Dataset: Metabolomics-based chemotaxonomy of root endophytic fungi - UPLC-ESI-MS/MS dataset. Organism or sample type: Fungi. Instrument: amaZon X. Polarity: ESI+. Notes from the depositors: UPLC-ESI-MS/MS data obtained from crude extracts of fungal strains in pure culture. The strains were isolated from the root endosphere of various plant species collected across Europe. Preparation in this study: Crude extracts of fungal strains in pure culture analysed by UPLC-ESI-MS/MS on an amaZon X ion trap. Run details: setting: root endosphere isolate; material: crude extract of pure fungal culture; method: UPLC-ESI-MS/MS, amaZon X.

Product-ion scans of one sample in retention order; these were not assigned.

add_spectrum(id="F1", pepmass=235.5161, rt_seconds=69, MZ=np.array([117.0719, 119.1252, 131.0681, 133.0519, 139.0067, 141.0421, 144.0806, 145.0999, 147.0443, 151.0577, 157.0342, 159.1325, 161.0407, 165.0963, 175.1032, 176.1229, 179.0495, 185.0983, 187.0215, 189.1513, 191.1017, 193.1649, 193.8893, 202.1104, 203.0520, 206.8392, 207.1194, 217.0707]), height=np.array([10, 15, 28, 7, 8, 8, 10, 7, 27, 16, 35, 89, 8, 9, 77, 36, 21, 49, 8, 100, 62, 25, 11, 8, 59, 8, 27, 24]))

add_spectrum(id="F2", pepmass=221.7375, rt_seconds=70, MZ=np.array([105.1171, 111.0598, 119.0844, 121.1450, 135.0850, 153.0846, 161.0083, 162.9573, 173.1153, 174.0533, 177.0220, 178.1762, 181.0089, 185.1353, 190.9828, 192.8946, 202.0434, 202.9545, 203.1244, 204.0459, 208.8351]), height=np.array([10, 99, 17, 8, 13, 38, 28, 7, 36, 10, 25, 29, 99, 71, 31, 12, 100, 74, 39, 32, 12]))

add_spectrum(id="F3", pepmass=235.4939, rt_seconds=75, MZ=np.array([105.1305, 117.0945, 119.1250, 131.0809, 133.1066, 139.1296, 141.0856, 142.1049, 143.0862, 147.1044, 151.0786, 157.0941, 159.1048, 161.1049, 165.0928, 175.0868, 176.0621, 177.0174, 179.1176, 185.0630, 189.0940, 191.1157, 193.1358, 199.0981, 202.0818, 203.0838, 207.0926, 217.0999]), height=np.array([8, 14, 10, 35, 28, 6, 12, 10, 6, 52, 11, 46, 100, 17, 7, 54, 37, 7, 15, 49, 74, 75, 12, 9, 11, 46, 15, 53]))

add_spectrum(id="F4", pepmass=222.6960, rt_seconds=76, MZ=np.array([106.9593, 111.0799, 139.0534, 143.0842, 144.9772, 153.1132, 159.1156, 161.0849, 162.1139, 173.0473, 175.1013, 177.0633, 179.0619, 179.1635, 181.0655, 190.9294, 191.1353, 192.8979, 193.1432, 203.1062, 205.0764, 205.2277]), height=np.array([6, 18, 7, 12, 13, 8, 8, 11, 14, 11, 8, 7, 27, 5, 100, 10, 11, 12, 16, 67, 42, 10]))

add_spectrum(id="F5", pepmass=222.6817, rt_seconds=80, MZ=np.array([109.1401, 111.0832, 123.1146, 135.0531, 137.0218, 138.1164, 161.1135, 162.8386, 165.0515, 173.0531, 175.0726, 175.9648, 176.9903, 177.9908, 179.0736, 181.0528, 187.0836, 191.1595, 193.0805, 203.1276, 203.8357, 204.1687, 205.0229, 210.8967]), height=np.array([5, 76, 10, 8, 7, 14, 4, 6, 18, 18, 8, 5, 7, 11, 50, 100, 5, 13, 23, 83, 23, 20, 56, 18]))

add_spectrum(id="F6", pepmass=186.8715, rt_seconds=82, MZ=np.array([111.1470, 133.1461, 138.9907, 140.8681, 142.8858, 143.8931, 144.1310, 145.8969, 148.9904, 161.9618, 162.8137, 166.9969, 167.1110, 169.0217]), height=np.array([15, 5, 10, 11, 11, 16, 5, 22, 17, 36, 6, 100, 16, 44]))

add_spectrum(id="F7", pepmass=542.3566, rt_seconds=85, MZ=np.array([298.0175, 454.0648, 455.0811, 480.0688, 481.0856, 498.0760, 499.0624, 506.0811, 507.0672, 523.1414, 524.0668, 525.0634, 526.0752]), height=np.array([4, 19, 32, 69, 41, 29, 21, 26, 10, 5, 100, 25, 5]))

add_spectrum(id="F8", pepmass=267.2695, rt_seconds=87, MZ=np.array([109.0203, 111.0473, 141.1156, 150.0842, 153.1156, 164.0719, 174.8033, 181.1145, 183.2337, 189.0669, 190.0217, 191.2265, 205.2391, 207.1087, 209.1397, 219.0440, 221.0936, 222.0527, 223.1757, 225.0487, 226.1780, 230.0296, 231.0492, 247.1429, 248.0178, 248.2274, 249.0703, 249.9720]), height=np.array([9, 6, 7, 7, 6, 7, 8, 5, 7, 8, 6, 22, 6, 44, 14, 7, 9, 7, 8, 41, 6, 14, 21, 28, 26, 12, 100, 8]))

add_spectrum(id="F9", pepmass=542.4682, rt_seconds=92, MZ=np.array([454.1057, 455.0918, 456.0701, 480.0649, 481.0648, 482.0866, 497.0918, 498.0726, 499.0743, 506.0838, 507.0571, 524.0739, 525.0633]), height=np.array([15, 36, 5, 84, 38, 7, 5, 28, 26, 30, 12, 100, 28]))

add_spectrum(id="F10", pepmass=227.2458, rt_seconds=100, MZ=np.array([109.1368, 115.0851, 121.1235, 131.0508, 133.0870, 145.0597, 147.1135, 149.0944, 151.1101, 153.0360, 163.1502, 165.0980, 167.0121, 173.1010, 181.1336, 183.0660, 191.0570, 209.0830, 210.1255]), height=np.array([9, 5, 4, 5, 9, 5, 30, 20, 4, 5, 10, 7, 7, 8, 8, 20, 57, 100, 5]))

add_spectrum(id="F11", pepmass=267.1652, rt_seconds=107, MZ=np.array([136.0522, 138.9357, 147.0860, 149.1168, 151.0472, 164.2136, 165.1858, 165.8033, 190.9834, 196.0843, 203.0532, 204.0766, 219.9380, 221.0652, 222.9902, 224.1708, 225.0575, 230.0625, 231.1036, 233.1155, 238.0998, 247.1836, 248.0570, 248.2664, 248.9901, 249.2150, 250.1393, 255.9906]), height=np.array([20, 16, 11, 23, 15, 16, 13, 30, 23, 21, 13, 11, 15, 19, 15, 18, 61, 12, 42, 12, 18, 100, 26, 14, 38, 39, 17, 15]))

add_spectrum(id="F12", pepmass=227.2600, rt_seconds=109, MZ=np.array([107.0727, 109.0584, 131.0933, 133.0454, 147.0433, 149.0224, 151.0365, 165.0258, 167.0697, 173.0530, 179.0102, 181.1407, 183.0487, 191.0949, 192.0625, 206.9190, 209.0559, 210.1282]), height=np.array([9, 8, 6, 5, 33, 30, 6, 10, 9, 6, 4, 6, 26, 77, 5, 6, 100, 11]))

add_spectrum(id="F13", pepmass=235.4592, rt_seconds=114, MZ=np.array([105.1188, 119.1332, 131.0975, 133.0541, 135.0558, 139.0367, 142.0643, 147.1417, 149.0681, 151.0821, 157.0793, 159.1337, 161.0925, 165.0732, 175.0756, 176.1240, 179.1760, 185.1091, 189.1128, 191.0955, 191.2320, 193.0768, 203.0566, 205.1389, 207.0556, 215.0827, 217.0500, 217.2351]), height=np.array([9, 27, 32, 12, 13, 27, 13, 29, 15, 10, 43, 100, 20, 16, 97, 35, 14, 67, 84, 72, 8, 38, 56, 7, 46, 19, 40, 8]))

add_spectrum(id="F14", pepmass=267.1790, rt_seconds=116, MZ=np.array([137.0218, 138.8502, 149.0535, 163.1005, 164.1777, 168.0773, 168.9913, 173.0847, 178.9281, 181.0058, 192.0844, 203.0419, 205.0201, 206.1188, 206.9853, 209.1152, 220.9692, 224.1803, 225.0527, 226.8969, 235.0223, 244.8340, 247.1174, 248.0987, 249.0768, 249.7405, 256.0538, 256.8058]), height=np.array([13, 13, 6, 19, 8, 9, 8, 11, 14, 7, 6, 10, 19, 7, 20, 9, 13, 10, 21, 8, 6, 6, 100, 29, 30, 11, 10, 16]))

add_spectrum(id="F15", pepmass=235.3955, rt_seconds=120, MZ=np.array([117.0618, 119.1045, 131.0919, 133.1150, 135.1250, 138.9300, 147.0921, 149.0731, 151.1199, 157.0724, 159.1095, 161.0979, 165.1347, 171.1319, 175.0951, 176.1097, 179.1232, 185.0686, 189.0977, 189.8805, 190.8674, 191.1331, 193.0328, 202.0362, 203.0780, 205.0044, 207.1026, 217.1014]), height=np.array([9, 14, 27, 18, 6, 6, 27, 7, 13, 38, 100, 21, 10, 6, 47, 28, 15, 45, 100, 7, 11, 46, 19, 6, 57, 12, 38, 30]))

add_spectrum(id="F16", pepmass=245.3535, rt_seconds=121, MZ=np.array([102.9808, 120.0561, 125.0819, 142.9417, 149.0965, 153.0472, 158.9594, 161.1639, 163.0211, 171.1155, 172.1124, 172.9597, 174.2096, 186.1958, 187.1084, 191.1313, 196.9090, 197.1859, 200.0221, 201.1778, 202.1154, 209.0780, 215.1277, 216.1345, 217.0665, 225.0419, 227.0319, 243.8344]), height=np.array([8, 51, 16, 11, 34, 42, 21, 5, 5, 13, 10, 12, 7, 100, 17, 20, 5, 5, 7, 9, 6, 81, 19, 10, 87, 16, 58, 8]))

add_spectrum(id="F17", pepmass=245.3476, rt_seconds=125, MZ=np.array([120.1125, 123.1150, 134.9559, 142.9600, 143.1300, 147.0218, 153.1053, 160.9900, 163.1472, 173.0084, 183.0528, 186.2327, 187.1780, 191.1253, 195.0530, 198.9905, 200.1468, 201.1156, 203.1505, 208.0296, 209.0875, 215.0850, 215.9279, 217.0970, 225.1497, 225.9975, 227.0820, 228.0510]), height=np.array([32, 9, 10, 22, 12, 15, 7, 10, 10, 9, 10, 63, 11, 22, 7, 17, 8, 9, 8, 7, 100, 32, 10, 43, 11, 16, 80, 20]))

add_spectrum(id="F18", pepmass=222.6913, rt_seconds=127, MZ=np.array([111.0617, 117.0221, 124.9906, 128.0321, 134.9335, 136.0847, 136.8966, 137.1521, 147.0375, 155.0221, 164.9543, 169.0215, 173.0219, 176.9909, 178.9843, 179.9276, 181.0498, 181.1965, 189.0532, 190.8544, 191.0727, 193.0705, 203.0641, 204.0092, 204.8950, 205.0590, 205.2581]), height=np.array([34, 11, 7, 26, 14, 10, 7, 6, 8, 7, 10, 11, 7, 8, 22, 8, 100, 17, 8, 8, 21, 21, 38, 21, 23, 14, 4]))

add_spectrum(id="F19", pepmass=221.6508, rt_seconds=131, MZ=np.array([101.1140, 107.1154, 108.1149, 111.1052, 123.1234, 136.1779, 145.0536, 146.9903, 160.1774, 165.0538, 175.1143, 177.8336, 178.0388, 178.9583, 179.1571, 181.2241, 185.0217, 189.0840, 191.0171, 192.1449, 193.0791, 203.9643, 204.9857]), height=np.array([28, 22, 15, 100, 58, 11, 24, 36, 15, 10, 9, 18, 5, 9, 19, 37, 26, 8, 28, 15, 7, 16, 5]))

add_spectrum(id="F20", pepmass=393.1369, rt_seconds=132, MZ=np.array([148.9839, 157.1981, 167.0011, 173.1068, 185.1356, 199.0607, 223.1766, 249.1550, 251.1085, 258.9689, 262.0048, 267.1206, 268.1319, 269.1352, 279.0040, 291.0558, 309.1991, 323.2406, 335.2065, 336.3503, 357.0574, 364.0689, 373.8574, 374.9763, 376.0790, 376.2758, 377.8662, 379.2245]), height=np.array([30, 8, 9, 11, 7, 8, 7, 10, 18, 7, 7, 43, 100, 42, 18, 8, 9, 8, 14, 7, 14, 8, 9, 7, 7, 10, 7, 14]))

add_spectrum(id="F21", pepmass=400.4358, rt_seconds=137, MZ=np.array([318.1398, 322.0715, 336.1474, 364.1634, 365.1741, 382.1202, 383.1339]), height=np.array([7, 6, 6, 15, 6, 100, 20]))

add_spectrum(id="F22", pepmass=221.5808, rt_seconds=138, MZ=np.array([111.0840, 121.0472, 158.9578, 165.0213, 174.9644, 175.1365, 177.1157, 178.0844, 179.0023, 179.8677, 192.9774, 202.0501, 203.2089, 217.2252]), height=np.array([38, 10, 8, 26, 62, 12, 33, 17, 24, 22, 25, 54, 32, 100]))

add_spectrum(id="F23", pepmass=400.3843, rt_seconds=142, MZ=np.array([318.1263, 322.1084, 336.2245, 364.0997, 382.1391, 383.1429, 384.2347]), height=np.array([9, 6, 5, 11, 100, 18, 5]))

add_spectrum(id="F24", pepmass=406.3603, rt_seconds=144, MZ=np.array([144.0580, 162.0713, 342.1223, 370.1436, 387.0863, 388.1201, 389.1533]), height=np.array([6, 15, 7, 31, 4, 100, 32]))

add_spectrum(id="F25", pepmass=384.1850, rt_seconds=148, MZ=np.array([322.1396, 323.0760, 348.1437, 366.1378, 367.1403]), height=np.array([67, 14, 6, 100, 19]))

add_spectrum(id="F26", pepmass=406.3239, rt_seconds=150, MZ=np.array([144.0849, 162.0508, 263.1907, 334.2459, 336.1752, 342.2114, 352.1010, 370.0880, 370.2533, 371.0779, 372.1273, 388.1193, 389.0872]), height=np.array([5, 13, 4, 4, 4, 4, 6, 28, 10, 7, 4, 100, 27]))

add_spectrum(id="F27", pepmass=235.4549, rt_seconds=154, MZ=np.array([119.0308, 130.9967, 133.1157, 135.0801, 139.0107, 141.0914, 142.0169, 144.1413, 147.0928, 151.0493, 157.0806, 159.0963, 161.0874, 165.1527, 175.0818, 176.1222, 177.1113, 179.0919, 185.0734, 189.0893, 191.1082, 193.1067, 202.0689, 203.0644, 205.0889, 207.1504, 215.2406, 217.0465]), height=np.array([14, 17, 7, 5, 10, 11, 6, 7, 39, 10, 50, 100, 19, 9, 60, 60, 5, 14, 41, 90, 55, 19, 10, 65, 5, 12, 8, 38]))

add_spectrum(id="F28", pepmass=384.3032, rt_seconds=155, MZ=np.array([320.1096, 322.1282, 323.1018, 337.0534, 366.1199, 367.1774, 368.1347]), height=np.array([7, 64, 15, 6, 100, 20, 6]))

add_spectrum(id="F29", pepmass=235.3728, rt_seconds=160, MZ=np.array([115.0907, 117.0628, 119.1039, 129.0501, 131.0676, 133.1707, 135.1061, 139.0878, 142.1110, 144.0497, 147.0929, 149.1493, 151.1364, 157.0711, 159.0809, 161.0891, 163.1825, 165.0456, 175.0864, 176.0937, 179.0960, 185.0574, 189.1011, 191.1136, 193.0703, 203.0341, 207.0622, 217.0972]), height=np.array([8, 12, 9, 7, 19, 15, 10, 7, 8, 19, 34, 8, 13, 34, 91, 28, 6, 14, 61, 34, 17, 33, 84, 100, 18, 62, 20, 30]))

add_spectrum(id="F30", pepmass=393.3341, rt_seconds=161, MZ=np.array([148.9567, 149.9834, 187.0732, 211.1582, 222.0531, 223.0766, 227.1125, 239.0861, 251.1915, 259.0718, 267.1699, 268.1440, 269.1206, 283.1293, 290.7824, 305.0856, 319.9602, 323.0473, 331.8613, 334.9929, 352.0880, 369.7637, 371.8635, 374.1937, 375.2734, 376.2043, 377.0034, 377.2227]), height=np.array([9, 10, 12, 7, 8, 7, 7, 10, 10, 21, 19, 100, 38, 9, 7, 10, 10, 8, 6, 7, 9, 12, 7, 6, 21, 7, 8, 8]))

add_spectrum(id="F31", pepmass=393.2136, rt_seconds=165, MZ=np.array([148.9478, 167.0397, 173.1557, 195.1048, 199.1384, 211.1148, 235.0218, 251.1452, 262.0833, 263.9654, 265.2015, 267.0444, 268.0934, 269.1387, 270.2413, 279.0297, 280.0291, 281.2158, 303.9593, 335.1692, 338.1627, 347.0482, 352.2326, 373.0634, 374.0385, 376.3161, 377.0273, 378.2407]), height=np.array([21, 14, 7, 7, 8, 13, 7, 27, 9, 8, 8, 27, 100, 32, 10, 9, 8, 7, 8, 10, 12, 9, 7, 8, 17, 18, 9, 7]))

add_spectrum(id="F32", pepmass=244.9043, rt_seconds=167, MZ=np.array([107.0787, 120.0899, 135.0524, 136.1421, 143.0530, 144.9594, 153.1157, 159.1606, 161.0602, 178.0844, 181.1070, 182.0531, 186.1936, 187.1307, 189.1781, 198.0841, 199.1737, 201.0113, 202.8715, 207.0797, 209.0472, 215.0482, 217.0923, 225.0224, 225.2253, 225.8455, 226.1617, 227.0823]), height=np.array([9, 40, 6, 7, 6, 6, 10, 18, 33, 5, 34, 21, 100, 10, 6, 5, 23, 15, 11, 23, 36, 52, 76, 43, 7, 13, 10, 65]))

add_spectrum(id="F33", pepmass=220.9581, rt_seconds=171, MZ=np.array([111.0503, 126.9273, 133.0548, 150.8665, 161.0525, 162.1315, 177.9579, 190.8359, 191.1447, 201.1373, 202.0891, 203.1387, 218.7733]), height=np.array([18, 4, 6, 6, 74, 20, 13, 4, 8, 24, 100, 46, 5]))

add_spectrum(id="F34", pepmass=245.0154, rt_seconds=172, MZ=np.array([120.0719, 129.1156, 136.1217, 146.0844, 154.1465, 174.9908, 181.0842, 181.8994, 183.0792, 186.2023, 187.0158, 197.2411, 199.0954, 200.9149, 201.1106, 201.9282, 209.0403, 211.0843, 215.0234, 216.1217, 217.0496, 221.9568, 225.0528, 225.2812, 226.0921, 227.0180, 227.1590, 227.8026]), height=np.array([46, 6, 8, 8, 8, 10, 7, 6, 12, 26, 15, 24, 9, 7, 7, 7, 20, 7, 15, 9, 41, 21, 100, 14, 8, 13, 6, 7]))

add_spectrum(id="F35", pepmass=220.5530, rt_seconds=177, MZ=np.array([109.1142, 121.0844, 130.9170, 133.0741, 149.0242, 160.0219, 161.1185, 163.1041, 164.8339, 173.0589, 175.0388, 177.0305, 177.0895, 191.1155, 196.0946, 201.1588, 202.0830, 202.2485, 203.1157]), height=np.array([7, 19, 4, 42, 15, 6, 51, 35, 8, 29, 9, 19, 5, 8, 4, 56, 100, 17, 11]))

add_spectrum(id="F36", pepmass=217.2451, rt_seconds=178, MZ=np.array([113.0878, 131.0892, 171.1152, 172.0218, 173.0218, 198.9915, 200.9590]), height=np.array([79, 100, 4, 6, 41, 19, 6]))

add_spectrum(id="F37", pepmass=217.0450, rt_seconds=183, MZ=np.array([113.0575, 131.0656, 133.0527, 145.1154, 147.1467, 173.0676, 197.9589, 199.1315]), height=np.array([96, 100, 5, 10, 5, 78, 9, 35]))

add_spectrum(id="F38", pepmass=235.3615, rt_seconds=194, MZ=np.array([105.0757, 109.1334, 117.1366, 119.0469, 129.0181, 131.0969, 133.1047, 135.0745, 147.0806, 151.0905, 157.0807, 159.0990, 161.0760, 175.0979, 176.0955, 177.1113, 179.0950, 185.0592, 189.0898, 191.0755, 193.0566, 202.0446, 203.0656, 205.1039, 207.0216, 215.0171, 216.0438, 217.0887]), height=np.array([11, 11, 11, 10, 8, 36, 8, 8, 29, 14, 30, 100, 14, 72, 35, 8, 22, 51, 75, 77, 26, 6, 62, 7, 25, 9, 16, 56]))

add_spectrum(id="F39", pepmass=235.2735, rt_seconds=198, MZ=np.array([117.0935, 119.1167, 131.0744, 133.1231, 147.1300, 151.0870, 153.1694, 155.1156, 157.1100, 159.0979, 161.0248, 165.0638, 175.0805, 176.1030, 176.9787, 179.0759, 185.1009, 189.0811, 189.8766, 191.1183, 192.9944, 193.1455, 202.1071, 203.1030, 205.0280, 207.0836, 216.0463, 217.0526]), height=np.array([7, 15, 17, 8, 32, 16, 5, 5, 33, 100, 11, 7, 66, 40, 4, 11, 28, 65, 5, 66, 13, 5, 8, 52, 9, 21, 10, 37]))

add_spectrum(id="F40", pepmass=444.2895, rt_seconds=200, MZ=np.array([267.0223, 282.0221, 282.8983, 311.1445, 312.1354, 342.9892, 344.1465, 349.1468, 368.8541, 371.2965, 373.9608, 380.9601, 382.6922, 385.2278, 385.8663, 398.1702, 399.1357, 408.1483, 409.1970, 413.1404, 414.9789, 417.0403, 417.2622, 425.0294, 426.1844, 427.1873, 428.1919, 433.1469]), height=np.array([6, 5, 5, 8, 7, 5, 5, 6, 7, 7, 5, 8, 5, 9, 6, 8, 13, 17, 8, 20, 14, 9, 8, 19, 100, 62, 13, 7]))

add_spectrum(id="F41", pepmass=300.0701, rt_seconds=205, MZ=np.array([126.0402, 137.0924, 137.9904, 146.0439, 149.0686, 150.8349, 155.9831, 182.1781, 187.0849, 190.9611, 197.0609, 202.0536, 214.0060, 224.0220, 234.0533, 234.9297, 243.9769, 254.0293, 257.8995, 263.2133, 264.0574, 266.2430, 270.0293, 278.9493, 280.1052, 281.0386, 282.1099, 283.0898]), height=np.array([12, 6, 7, 15, 9, 7, 16, 6, 21, 6, 13, 9, 13, 9, 6, 6, 21, 12, 7, 15, 9, 6, 23, 6, 70, 20, 78, 100]))

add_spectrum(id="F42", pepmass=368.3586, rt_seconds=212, MZ=np.array([142.0868, 304.1424, 332.1776, 350.1657, 351.1562]), height=np.array([12, 6, 4, 100, 19]))

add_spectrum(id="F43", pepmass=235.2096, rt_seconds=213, MZ=np.array([105.0402, 117.0725, 119.0941, 131.1049, 133.1708, 139.0243, 144.0893, 147.1263, 149.1405, 151.1050, 153.1379, 157.1097, 159.1375, 161.0735, 175.1263, 176.1060, 177.0782, 179.0860, 185.0746, 189.1064, 191.1232, 193.0672, 202.0886, 203.0726, 205.1808, 207.0691, 216.0642, 217.0866]), height=np.array([5, 8, 8, 26, 8, 13, 12, 25, 10, 20, 5, 39, 100, 10, 65, 42, 6, 9, 34, 70, 78, 25, 12, 54, 5, 30, 6, 31]))

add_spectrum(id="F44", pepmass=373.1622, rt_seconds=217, MZ=np.array([128.0747, 138.0306, 142.0595, 146.0944, 156.0673, 165.9793, 184.0223, 202.0208, 203.0116, 248.1308, 266.1814, 308.1800, 309.1685, 312.1796, 324.1680, 326.1688, 327.1363, 336.1482, 353.2110, 354.1303, 355.1376]), height=np.array([6, 8, 4, 7, 9, 5, 9, 44, 5, 12, 4, 57, 13, 7, 6, 100, 23, 25, 5, 83, 19]))

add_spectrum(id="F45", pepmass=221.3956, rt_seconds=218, MZ=np.array([107.0530, 111.0606, 123.1149, 133.1466, 136.9738, 139.1721, 148.9343, 159.0388, 161.1539, 162.0832, 163.1778, 164.9276, 173.9599, 177.0841, 178.0529, 181.1461, 188.8325, 191.0619, 191.2114, 192.1150, 193.1158, 201.1406, 202.2061, 203.1306, 204.8635]), height=np.array([17, 49, 12, 23, 19, 20, 49, 20, 43, 29, 28, 28, 10, 68, 48, 35, 9, 7, 6, 7, 27, 74, 9, 100, 7]))

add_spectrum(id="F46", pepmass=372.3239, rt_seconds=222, MZ=np.array([129.0563, 138.0595, 142.0160, 146.1571, 146.9846, 156.0770, 166.0597, 184.0969, 202.0416, 210.0629, 228.0379, 241.0610, 246.0536, 247.1225, 260.0381, 266.1067, 308.1035, 309.1733, 312.1467, 313.0896, 326.1705, 327.0784, 336.0837, 342.9135, 352.0525, 353.0983, 354.1335, 355.1469]), height=np.array([6, 9, 7, 7, 5, 5, 17, 8, 38, 30, 26, 5, 25, 5, 5, 5, 39, 7, 20, 6, 86, 17, 22, 5, 12, 16, 100, 27]))

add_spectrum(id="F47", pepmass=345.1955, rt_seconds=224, MZ=np.array([169.0431, 313.0712, 314.0987, 325.1190, 326.0531, 327.1443]), height=np.array([14, 100, 17, 6, 4, 11]))

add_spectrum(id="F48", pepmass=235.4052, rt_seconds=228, MZ=np.array([107.0559, 117.0989, 119.0401, 127.0596, 131.0556, 133.1495, 139.0103, 144.1185, 147.0871, 149.0375, 151.0667, 157.0583, 159.1030, 161.0474, 175.0694, 176.1082, 177.1451, 179.0238, 185.0758, 187.1396, 189.0957, 191.1095, 193.1271, 202.1258, 203.0848, 207.1045, 215.0973, 217.0515]), height=np.array([5, 9, 21, 7, 19, 11, 7, 23, 24, 9, 23, 19, 100, 14, 59, 28, 6, 10, 55, 9, 79, 65, 23, 12, 61, 22, 9, 20]))

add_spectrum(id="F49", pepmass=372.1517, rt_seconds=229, MZ=np.array([133.1187, 138.0484, 146.0945, 166.0816, 177.0700, 184.0434, 202.0435, 239.0677, 248.1380, 249.1773, 262.1612, 269.0772, 283.1200, 290.1333, 291.1361, 308.1358, 309.1239, 311.9812, 324.1775, 326.1547, 327.1536, 334.1309, 336.1845, 337.1710, 352.1211, 353.1802, 354.1208, 355.1484]), height=np.array([17, 12, 5, 8, 12, 17, 28, 4, 29, 4, 7, 9, 6, 41, 8, 63, 12, 5, 24, 100, 21, 4, 24, 9, 48, 18, 78, 18]))

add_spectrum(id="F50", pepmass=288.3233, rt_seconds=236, MZ=np.array([118.0675, 252.0965, 270.1183, 271.1697]), height=np.array([58, 12, 100, 11]))

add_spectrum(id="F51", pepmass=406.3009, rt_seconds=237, MZ=np.array([310.1265, 370.1741, 371.1407, 388.1247, 389.1323]), height=np.array([23, 34, 8, 100, 14]))
